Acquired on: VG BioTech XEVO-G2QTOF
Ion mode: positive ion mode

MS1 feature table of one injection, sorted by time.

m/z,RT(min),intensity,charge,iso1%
453.334,5.23,4.7e2,-,-
723.352,5.23,1.5e3,-,-
625.160,5.23,4.9e2,-,-
669.183,5.23,6.9e2,-,-
608.153,5.23,1.3e3,-,-
527.187,5.23,5.9e2,-,-
483.201,5.23,8.9e2,-,-
706.224,5.23,7.6e2,-,-
723.340,5.23,4.9e2,-,-
762.264,5.25,9.0e2,-,-
611.183,5.25,7.4e2,-,-
598.206,5.25,5.5e2,-,-
611.158,5.25,1.1e3,-,-
1139.387,5.25,1.0e3,1,42
305.250,5.25,5.6e2,-,-
691.211,5.25,8.2e2,-,-
491.171,5.25,6.4e2,-,-
513.191,5.25,5.2e2,-,-
762.252,5.25,8.7e2,-,-
632.223,5.26,8.5e2,1,22
1217.347,5.26,5.3e2,-,-
662.229,5.26,4.9e2,-,-
177.056,5.26,7.2e2,-,-
636.327,5.26,1.3e3,-,-
1119.341,5.26,8.0e2,-,-
691.226,5.27,9.5e2,-,-
636.302,5.27,5.0e2,-,-
207.065,5.27,9.9e2,-,-
1218.335,5.27,6.6e2,1,49
636.318,5.27,1.5e3,1,35
467.171,5.27,9.6e2,-,-
632.201,5.27,6.3e2,-,-
1120.342,5.27,6.2e2,-,-
1140.356,5.27,8.4e2,-,-
466.193,5.27,1.3e3,-,-
177.054,5.27,9.1e2,-,-
573.145,5.27,8.6e2,1,37
646.244,5.27,8.4e2,-,-
607.142,5.27,7.3e2,-,-
475.172,5.27,7.0e2,-,-
1119.382,5.27,5.7e2,-,-
467.160,5.27,5.4e2,-,-
449.201,5.28,5.2e2,-,-
612.171,5.28,5.1e2,-,-
287.236,5.28,4.7e2,-,-
1040.393,5.28,4.9e2,-,-
692.231,5.28,7.1e2,-,-
646.262,5.28,5.3e2,-,-
1217.321,5.28,1.5e3,-,-
513.200,5.28,9.6e2,1,19
475.179,5.28,7.4e2,1,31
301.216,5.28,5.8e2,-,-
1219.308,5.28,5.3e2,-,-
690.234,5.28,1.0e3,-,-
1120.360,5.29,7.7e2,-,-
466.200,5.29,1.0e3,-,-
1218.319,5.29,9.6e2,-,-
467.198,5.29,6.3e2,-,-
662.226,5.29,5.7e2,1,47
484.203,5.29,1.4e3,1,26
1039.386,5.29,6.3e2,-,-
233.191,5.29,5.3e2,-,-
495.199,5.29,7.1e2,-,-
1140.366,5.29,7.3e2,-,-
1119.353,5.30,1.5e3,-,-
594.159,5.30,1.5e3,-,-
761.269,5.30,7.4e2,-,-
530.211,5.30,6.1e2,-,-
484.208,5.30,1.2e3,-,-
513.207,5.30,8.6e2,-,-
467.245,5.30,6.9e2,-,-
495.191,5.30,6.2e2,-,-
1039.409,5.30,4.8e2,-,-
1219.325,5.30,6.1e2,-,-
467.188,5.31,5.2e2,-,-
632.184,5.31,5.0e2,-,-
495.205,5.31,4.7e2,-,-
1218.340,5.31,9.2e2,-,-
627.280,5.31,1.1e3,1,53
1139.336,5.31,8.1e2,-,-
467.240,5.31,5.7e2,-,-
201.164,5.31,4.7e2,-,-
693.248,5.32,8.2e2,1,22
449.193,5.32,5.2e2,-,-
357.263,5.32,5.2e2,-,-
534.263,5.32,9.6e2,-,-
371.206,5.32,9.0e2,-,-
673.209,5.32,7.0e2,-,-
573.149,5.32,6.2e2,-,-
163.038,5.32,6.0e2,-,-
692.231,5.32,1.2e3,1,31
553.241,5.32,6.0e2,-,-
610.711,5.32,6.8e2,-,-
301.219,5.33,7.4e2,-,-
1218.339,5.33,5.7e2,-,-
301.214,5.33,7.8e2,-,-
739.325,5.33,4.7e2,-,-
611.228,5.33,4.9e2,-,-
612.262,5.33,1.2e3,-,-
209.154,5.33,1.1e3,1,20
510.185,5.33,5.6e2,-,-
276.624,5.34,7.5e2,-,-
428.190,5.34,6.7e2,-,-
510.177,5.34,4.8e2,-,-
552.237,5.34,1.1e3,-,-
610.716,5.34,7.0e2,2,64
307.170,5.34,5.4e2,-,-
552.245,5.34,8.9e2,-,-
269.228,5.34,7.5e2,-,-
719.331,5.34,5.5e2,-,-
269.225,5.34,9.2e2,-,-
554.248,5.34,5.1e2,-,-
314.141,5.34,4.9e2,-,-
247.172,5.35,7.3e2,-,-
672.191,5.35,7.4e2,-,-
201.164,5.35,6.2e2,-,-
650.197,5.35,5.5e2,-,-
631.287,5.35,1.1e3,-,-
301.214,5.36,8.3e2,-,-
454.265,5.36,6.5e2,-,-
672.218,5.36,8.7e2,-,-
423.284,5.36,4.8e2,-,-
662.227,5.36,7.8e2,-,-
533.262,5.36,7.1e2,1,34
287.236,5.36,5.4e2,-,-
441.303,5.36,5.6e2,-,-
631.263,5.37,5.5e2,-,-
593.136,5.37,5.9e2,-,-
484.194,5.37,4.8e2,-,-
158.961,5.37,6.7e2,-,-
725.363,5.37,6.5e2,-,-
465.182,5.37,6.0e2,1,38
269.226,5.37,5.3e2,-,-
494.180,5.38,7.1e2,-,-
207.066,5.38,5.9e2,-,-
227.165,5.38,5.1e2,-,-
725.380,5.38,8.0e2,-,-
630.260,5.38,9.8e2,-,-
465.191,5.38,5.5e2,-,-
630.286,5.38,8.3e2,-,-
453.254,5.38,6.0e2,-,-
483.215,5.39,8.1e2,-,-
509.174,5.39,8.5e2,-,-
207.063,5.39,5.1e2,-,-
630.275,5.39,1.0e3,-,-
527.196,5.39,6.0e2,-,-
672.202,5.40,1.5e3,1,36
673.225,5.40,7.1e2,-,-
566.206,5.40,8.1e2,-,-
511.190,5.40,7.4e2,-,-
648.411,5.40,9.8e2,-,-
648.386,5.41,4.7e2,-,-
672.234,5.41,1.1e3,-,-
111.020,5.41,7.0e2,-,-
678.261,5.42,7.5e2,-,-
673.214,5.42,9.0e2,-,-
609.164,5.42,9.0e2,-,-
648.424,5.42,8.3e2,-,-
648.405,5.42,7.6e2,-,-
678.255,5.42,7.2e2,-,-
592.151,5.42,5.7e2,-,-
638.169,5.43,5.8e2,-,-
207.067,5.43,5.2e2,-,-
541.234,5.43,5.0e2,-,-
541.214,5.44,5.8e2,-,-
288.061,5.44,4.8e2,-,-
641.177,5.44,4.8e2,-,-
510.180,5.45,6.1e2,-,-
512.237,5.45,7.1e2,-,-
566.204,5.45,6.6e2,-,-
466.261,5.45,1.1e3,-,-
487.193,5.45,7.2e2,-,-
529.208,5.45,5.0e2,-,-
690.228,5.45,9.5e2,-,-
495.210,5.45,8.6e2,1,27
666.182,5.45,5.6e2,-,-
510.172,5.46,6.2e2,-,-
509.195,5.46,8.9e2,-,-
607.153,5.46,6.0e2,-,-
513.246,5.46,8.0e2,-,-
594.172,5.46,6.0e2,-,-
512.232,5.46,4.9e2,-,-
666.198,5.46,1.2e3,-,-
807.345,5.46,6.6e2,-,-
495.219,5.46,5.2e2,-,-
627.179,5.47,9.4e2,-,-
1165.380,5.47,8.1e2,1,50
807.367,5.47,4.6e2,1,68
137.132,5.47,7.9e2,-,-
494.295,5.47,7.1e2,-,-
611.184,5.47,5.8e2,-,-
667.197,5.47,6.7e2,-,-
499.190,5.47,5.0e2,-,-
499.228,5.47,5.8e2,-,-
1170.352,5.47,5.9e2,-,-
638.198,5.48,9.5e2,-,-
514.227,5.48,7.0e2,-,-
509.272,5.48,6.1e2,-,-
163.039,5.48,5.6e2,-,-
263.168,5.48,4.9e2,-,-
466.269,5.48,5.9e2,-,-
1249.283,5.48,1.1e3,-,-
547.212,5.48,7.6e2,-,-
566.222,5.48,5.8e2,-,-
1053.380,5.48,5.4e2,1,97
510.184,5.49,1.4e3,-,-
568.216,5.49,1.1e3,-,-
566.210,5.49,4.9e2,-,-
568.229,5.49,6.7e2,-,-
1171.349,5.49,5.4e2,-,-
586.230,5.49,6.0e2,-,-
1251.313,5.49,1.2e3,1,36
690.239,5.49,6.4e2,-,-
207.063,5.49,5.4e2,-,-
1250.334,5.50,1.2e3,-,-
1154.327,5.50,5.1e2,-,-
674.229,5.50,1.4e3,1,45
627.280,5.50,5.3e2,-,-
1170.368,5.50,1.2e3,-,-
249.183,5.50,8.0e2,-,-
607.144,5.51,1.3e3,-,-
643.264,5.51,5.6e2,-,-
639.181,5.51,7.1e2,-,-
510.198,5.51,6.5e2,-,-
215.179,5.51,4.9e2,-,-
547.202,5.51,9.0e2,-,-
1053.378,5.51,8.6e2,-,-
1071.385,5.51,6.5e2,-,-
1053.395,5.51,6.5e2,-,-
1251.318,5.51,1.1e3,-,-
667.189,5.51,9.2e2,-,-
1154.354,5.51,5.7e2,-,-
525.258,5.52,9.1e2,-,-
499.210,5.52,5.6e2,-,-
247.167,5.52,6.6e2,-,-
191.142,5.52,6.3e2,-,-
609.154,5.52,7.1e2,-,-
628.166,5.52,5.2e2,-,-
215.183,5.52,5.0e2,-,-
511.180,5.52,5.5e2,-,-
547.204,5.53,7.8e2,-,-
526.265,5.53,7.8e2,-,-
530.200,5.53,4.6e2,-,-
259.206,5.54,8.5e2,-,-
547.214,5.54,7.3e2,-,-
627.178,5.54,1.2e3,-,-
568.229,5.54,7.7e2,-,-
259.206,5.55,9.4e2,-,-
269.227,5.55,5.0e2,-,-
1152.372,5.55,1.1e3,-,-
1249.357,5.55,6.9e2,-,-
568.218,5.55,6.2e2,-,-
568.211,5.55,5.1e2,-,-
1053.382,5.55,5.1e2,-,-
672.225,5.56,7.5e2,-,-
1249.328,5.56,8.7e2,-,-
163.040,5.56,5.2e2,-,-
627.156,5.57,1.4e3,-,-
666.197,5.57,1.0e3,-,-
609.151,5.57,8.8e2,-,-
673.215,5.57,7.8e2,-,-
608.132,5.57,4.9e2,-,-
383.327,5.57,4.7e2,-,-
526.268,5.57,9.3e2,-,-
207.065,5.57,6.3e2,-,-
1153.354,5.57,6.1e2,1,20
481.186,5.57,5.6e2,-,-
510.197,5.57,9.2e2,-,-
608.161,5.57,1.2e3,-,-
672.230,5.57,7.8e2,-,-
383.332,5.58,5.2e2,1,29
626.236,5.58,4.7e2,-,-
627.266,5.59,4.8e2,1,26
510.183,5.59,1.2e3,-,-
133.101,5.59,4.9e2,-,-
1151.325,5.59,5.3e2,-,-
644.263,5.59,5.0e2,-,-
626.141,5.59,5.0e2,-,-
277.217,5.61,7.3e2,1,20
643.261,5.61,1.4e3,-,-
465.194,5.62,5.2e2,-,-
607.152,5.62,8.8e2,-,-
656.204,5.62,7.1e2,-,-
181.122,5.62,7.7e2,-,-
677.222,5.62,6.3e2,-,-
626.171,5.63,4.9e2,-,-
511.203,5.64,6.0e2,-,-
625.154,5.64,9.6e2,-,-
656.227,5.64,1.1e3,-,-
207.139,5.64,4.8e2,-,-
712.174,5.64,5.1e2,-,-
644.262,5.64,5.0e2,-,-
112.018,5.65,5.3e2,-,-
588.275,5.65,1.1e3,-,-
712.191,5.65,5.4e2,1,39
589.270,5.66,6.6e2,-,-
158.961,5.66,9.4e2,-,-
644.274,5.66,5.0e2,-,-
676.246,5.67,7.0e2,-,-
509.195,5.67,1.3e3,-,-
589.277,5.67,4.6e2,-,-
643.278,5.67,8.5e2,1,23
643.259,5.67,9.2e2,-,-
704.263,5.67,7.5e2,-,-
626.269,5.68,7.6e2,-,-
499.198,5.68,9.3e2,-,-
704.250,5.68,8.6e2,-,-
525.270,5.69,6.9e2,-,-
625.157,5.69,7.7e2,-,-
620.291,5.69,5.4e2,-,-
588.267,5.69,5.5e2,-,-
557.202,5.69,4.6e2,1,34
646.256,5.69,7.3e2,-,-
621.169,5.70,7.1e2,1,35
705.258,5.70,4.9e2,1,47
675.228,5.70,5.9e2,-,-
279.649,5.70,9.4e2,2,35
539.197,5.70,7.7e2,-,-
625.242,5.70,1.1e3,-,-
300.654,5.70,7.0e2,-,-
455.280,5.70,6.0e2,1,46
491.172,5.71,1.4e3,1,33
463.180,5.71,5.4e2,-,-
646.282,5.71,1.2e3,1,24
529.205,5.71,1.6e3,-,-
646.270,5.71,1.4e3,-,-
279.645,5.71,6.5e2,2,46
595.180,5.71,5.6e2,-,-
530.218,5.71,4.8e2,-,-
646.262,5.72,8.3e2,-,-
111.020,5.75,9.4e2,-,-
646.273,5.75,6.0e2,-,-
643.262,5.75,5.1e2,-,-
672.212,5.76,5.6e2,-,-
207.065,5.76,6.5e2,-,-
503.213,5.76,9.3e2,-,-
692.236,5.76,7.3e2,-,-
676.240,5.77,9.2e2,-,-
598.195,5.77,1.4e3,-,-
503.206,5.77,9.5e2,1,37
512.193,5.77,5.9e2,-,-
449.231,5.78,7.9e2,-,-
547.200,5.78,6.1e2,-,-
598.218,5.78,1.2e3,-,-
503.212,5.78,9.4e2,-,-
691.244,5.78,6.5e2,-,-
513.206,5.79,5.0e2,-,-
1140.389,5.80,6.6e2,-,-
509.190,5.80,5.3e2,-,-
459.173,5.80,6.3e2,-,-
1217.341,5.81,1.1e3,-,-
612.171,5.81,1.3e3,1,26
513.206,5.81,8.4e2,-,-
1217.299,5.81,1.3e3,1,50
531.205,5.81,7.3e2,-,-
1022.393,5.81,1.0e3,-,-
1021.369,5.81,1.1e3,-,-
1219.321,5.82,6.5e2,-,-
1040.423,5.82,6.0e2,-,-
598.213,5.82,8.9e2,-,-
747.130,5.82,5.7e2,-,-
563.195,5.82,5.5e2,-,-
1218.328,5.82,1.3e3,-,-
307.265,5.82,4.7e2,-,-
652.198,5.82,6.7e2,-,-
459.166,5.83,8.2e2,1,19
1022.418,5.83,6.6e2,-,-
459.153,5.83,5.3e2,-,-
1022.382,5.83,1.0e3,1,44
612.184,5.83,9.7e2,-,-
1021.363,5.84,1.5e3,-,-
513.196,5.84,6.1e2,-,-
459.172,5.84,5.5e2,-,-
1217.294,5.84,9.1e2,-,-
1039.435,5.84,5.9e2,-,-
1217.336,5.85,1.5e3,-,-
651.194,5.85,1.3e3,-,-
459.164,5.85,9.6e2,-,-
498.240,5.85,4.8e2,-,-
1040.405,5.85,9.5e2,1,45
747.142,5.85,4.9e2,-,-
365.324,5.86,7.3e2,-,-
648.290,5.86,6.2e2,-,-
1141.379,5.86,5.1e2,-,-
459.167,5.86,1.0e3,-,-
498.250,5.86,5.2e2,-,-
1022.381,5.86,1.1e3,-,-
1218.352,5.86,8.5e2,-,-
648.279,5.86,5.4e2,-,-
249.185,5.86,1.5e3,-,-
915.459,5.86,8.0e2,-,-
1219.334,5.86,6.6e2,-,-
612.184,5.87,1.0e3,-,-
485.199,5.87,9.9e2,1,24
1039.405,5.87,1.1e3,-,-
365.319,5.87,8.5e2,-,-
631.388,5.87,8.3e2,1,51
493.184,5.87,7.2e2,-,-
383.328,5.87,6.8e2,-,-
1218.323,5.88,9.8e2,-,-
